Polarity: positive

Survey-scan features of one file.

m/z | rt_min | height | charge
113.021 | 15.22 | 1.3e2 | -
489.421 | 15.22 | 1.3e2 | -
662.650 | 15.22 | 1.1e2 | -
670.611 | 15.22 | 1.0e2 | -
461.394 | 15.22 | 1.0e2 | -
473.384 | 15.22 | 8.9e1 | -
643.601 | 15.22 | 7.1e1 | -
392.326 | 15.22 | 6.3e1 | -
354.307 | 15.22 | 5.5e1 | -
338.349 | 15.22 | 5.3e1 | -
386.385 | 15.22 | 4.1e1 | -
373.262 | 15.22 | 3.8e1 | -
114.021 | 15.22 | 3.7e1 | -
626.577 | 15.23 | 1.1e2 | -
425.384 | 15.23 | 9.3e1 | -
654.592 | 15.23 | 7.6e1 | -
610.517 | 15.23 | 6.7e1 | -
672.519 | 15.23 | 6.6e1 | -
657.617 | 15.23 | 6.6e1 | -
101.016 | 15.23 | 6.4e1 | -
700.658 | 15.23 | 6.2e1 | -
341.928 | 15.23 | 5.6e1 | -
790.593 | 15.23 | 5.0e1 | -
156.998 | 15.23 | 4.9e1 | -
338.344 | 15.23 | 4.4e1 | -
137.971 | 15.23 | 4.1e1 | -
256.918 | 15.23 | 4.0e1 | -
172.990 | 15.23 | 3.9e1 | -
336.291 | 15.23 | 3.7e1 | -
686.534 | 15.23 | 3.7e1 | -
423.367 | 15.24 | 1.3e2 | -
669.301 | 15.24 | 8.7e1 | -
379.314 | 15.24 | 5.3e1 | -
300.908 | 15.24 | 4.8e1 | -
541.452 | 15.25 | 9.1e1 | -
366.329 | 15.25 | 6.5e1 | -
383.227 | 15.25 | 6.0e1 | -
494.815 | 15.25 | 5.5e1 | -
400.400 | 15.25 | 4.8e1 | -
473.493 | 15.25 | 4.5e1 | -
708.629 | 15.25 | 4.2e1 | -
718.716 | 15.25 | 3.9e1 | -
526.441 | 15.25 | 1.5e2 | -
559.515 | 15.25 | 1.5e2 | -
541.549 | 15.25 | 1.3e2 | -
397.357 | 15.25 | 6.1e1 | -
241.892 | 15.25 | 5.5e1 | -
590.255 | 15.25 | 3.9e1 | -
557.492 | 15.26 | 1.2e2 | -
542.574 | 15.26 | 9.5e1 | -
669.291 | 15.26 | 9.3e1 | 1
597.624 | 15.26 | 9.2e1 | -
472.391 | 15.26 | 8.8e1 | -
115.971 | 15.26 | 7.7e1 | -
666.578 | 15.26 | 6.7e1 | -
401.301 | 15.26 | 6.4e1 | -
406.354 | 15.26 | 6.3e1 | -
453.423 | 15.27 | 1.9e2 | -
186.986 | 15.27 | 1.7e2 | -
573.527 | 15.27 | 1.4e2 | -
640.593 | 15.27 | 1.2e2 | -
672.532 | 15.27 | 6.8e1 | -
457.356 | 15.27 | 6.5e1 | -
383.230 | 15.27 | 5.5e1 | -
459.479 | 15.27 | 5.2e1 | -
241.895 | 15.27 | 4.8e1 | -
455.442 | 15.28 | 1.6e2 | -
557.185 | 15.28 | 6.6e1 | -
700.674 | 15.28 | 6.5e1 | -
696.637 | 15.28 | 6.0e1 | -
469.347 | 15.28 | 3.8e1 | -
461.389 | 15.29 | 1.2e2 | -
568.489 | 15.29 | 1.1e2 | -
635.634 | 15.29 | 1.0e2 | -
589.253 | 15.29 | 9.6e1 | -
658.505 | 15.29 | 8.9e1 | -
335.276 | 15.29 | 8.3e1 | -
703.546 | 15.29 | 6.1e1 | -
400.393 | 15.29 | 5.7e1 | -
665.684 | 15.29 | 4.9e1 | -
501.536 | 15.29 | 4.6e1 | -
519.147 | 15.30 | 1.8e2 | -
568.196 | 15.30 | 1.7e2 | -
517.464 | 15.30 | 1.6e2 | -
642.584 | 15.30 | 1.6e2 | -
569.202 | 15.30 | 1.1e2 | -
520.148 | 15.30 | 1.0e2 | -
559.145 | 15.30 | 9.8e1 | 1
407.350 | 15.30 | 7.2e1 | -
355.078 | 15.30 | 5.7e1 | -
639.675 | 15.30 | 5.0e1 | -
616.453 | 15.30 | 4.4e1 | -
687.659 | 15.30 | 4.4e1 | -
537.158 | 15.31 | 1.3e2 | -
540.455 | 15.31 | 1.3e2 | -
498.401 | 15.31 | 1.1e2 | -
674.653 | 15.31 | 1.1e2 | -
458.475 | 15.31 | 9.3e1 | 1
570.196 | 15.31 | 8.5e1 | 1
613.563 | 15.31 | 8.3e1 | -
698.644 | 15.31 | 8.0e1 | -
661.646 | 15.31 | 7.8e1 | -
555.466 | 15.31 | 7.3e1 | -
142.997 | 15.31 | 7.1e1 | -
149.030 | 15.31 | 6.4e1 | -
283.286 | 15.31 | 4.8e1 | -
539.156 | 15.31 | 4.5e1 | -
484.387 | 15.31 | 1.5e2 | -
529.451 | 15.31 | 1.5e2 | -
503.442 | 15.31 | 1.5e2 | -
489.427 | 15.31 | 1.4e2 | -
423.371 | 15.31 | 1.3e2 | -
650.644 | 15.31 | 1.3e2 | -
587.533 | 15.31 | 1.2e2 | -
501.425 | 15.31 | 1.1e2 | -
425.392 | 15.31 | 1.0e2 | -
668.617 | 15.31 | 9.1e1 | -
459.370 | 15.31 | 8.0e1 | -
592.275 | 15.31 | 7.6e1 | -
302.906 | 15.31 | 6.5e1 | -
256.271 | 15.31 | 6.4e1 | -
675.673 | 15.31 | 6.1e1 | -
702.688 | 15.31 | 5.4e1 | -
575.122 | 15.31 | 4.9e1 | -
417.328 | 15.31 | 4.4e1 | -
491.446 | 15.32 | 1.9e2 | -
598.526 | 15.32 | 1.7e2 | -
645.608 | 15.32 | 9.2e1 | -
625.652 | 15.32 | 9.0e1 | -
284.921 | 15.32 | 8.5e1 | -
521.147 | 15.32 | 7.6e1 | -
655.605 | 15.32 | 6.6e1 | -
223.072 | 15.32 | 5.8e1 | -
158.975 | 15.32 | 5.2e1 | -
704.704 | 15.32 | 4.8e1 | -
557.496 | 15.33 | 1.4e2 | -
500.426 | 15.33 | 1.4e2 | -
569.590 | 15.33 | 1.4e2 | -
145.965 | 15.33 | 8.2e1 | -
538.163 | 15.33 | 7.9e1 | -
690.693 | 15.33 | 7.2e1 | -
638.658 | 15.34 | 1.2e2 | -
408.365 | 15.34 | 1.1e2 | -
599.537 | 15.34 | 1.1e2 | -
380.333 | 15.34 | 7.8e1 | -
643.602 | 15.34 | 7.4e1 | -
583.491 | 15.34 | 6.0e1 | -
300.911 | 15.34 | 4.1e1 | -
513.527 | 15.35 | 1.6e2 | -
141.990 | 15.35 | 1.5e2 | -
396.348 | 15.35 | 1.2e2 | -
427.399 | 15.35 | 8.9e1 | -
570.612 | 15.35 | 7.4e1 | -
677.670 | 15.35 | 6.9e1 | -
101.014 | 15.35 | 6.0e1 | -
339.277 | 15.35 | 5.8e1 | -
494.821 | 15.35 | 5.3e1 | -
291.260 | 15.35 | 3.8e1 | -
672.642 | 15.36 | 1.2e2 | 1
425.385 | 15.36 | 1.1e2 | -
514.542 | 15.36 | 9.6e1 | -
165.997 | 15.36 | 7.2e1 | -
627.560 | 15.36 | 6.5e1 | -
418.352 | 15.36 | 5.8e1 | -
429.332 | 15.36 | 5.3e1 | -
111.330 | 15.36 | 4.6e1 | -
571.503 | 15.36 | 1.6e2 | -
426.409 | 15.36 | 1.5e2 | -
626.582 | 15.36 | 1.5e2 | -
446.380 | 15.36 | 1.1e2 | -
513.423 | 15.36 | 7.8e1 | -
145.962 | 15.36 | 7.7e1 | -
382.351 | 15.36 | 5.6e1 | -
270.287 | 15.36 | 5.2e1 | -
384.364 | 15.36 | 4.8e1 | -
484.391 | 15.37 | 1.6e2 | -
768.560 | 15.37 | 6.7e1 | -
349.275 | 15.37 | 6.5e1 | -
629.464 | 15.37 | 4.7e1 | -
430.343 | 15.37 | 4.5e1 | -
143.967 | 15.38 | 1.8e2 | -
633.618 | 15.38 | 1.3e2 | -
420.361 | 15.38 | 9.3e1 | -
652.678 | 15.38 | 8.1e1 | -
638.557 | 15.38 | 7.7e1 | -
444.363 | 15.38 | 7.0e1 | -
395.353 | 15.38 | 5.5e1 | -
701.690 | 15.38 | 4.4e1 | -
730.572 | 15.38 | 4.3e1 | -
472.489 | 15.39 | 1.3e2 | -
649.647 | 15.39 | 1.1e2 | -
501.421 | 15.39 | 1.1e2 | -
610.528 | 15.39 | 1.1e2 | -
459.362 | 15.39 | 9.8e1 | -
313.915 | 15.39 | 7.8e1 | -
555.458 | 15.39 | 6.6e1 | -
392.323 | 15.39 | 6.3e1 | -
653.577 | 15.39 | 5.4e1 | -
183.974 | 15.39 | 4.5e1 | -
141.966 | 15.40 | 1.6e2 | -
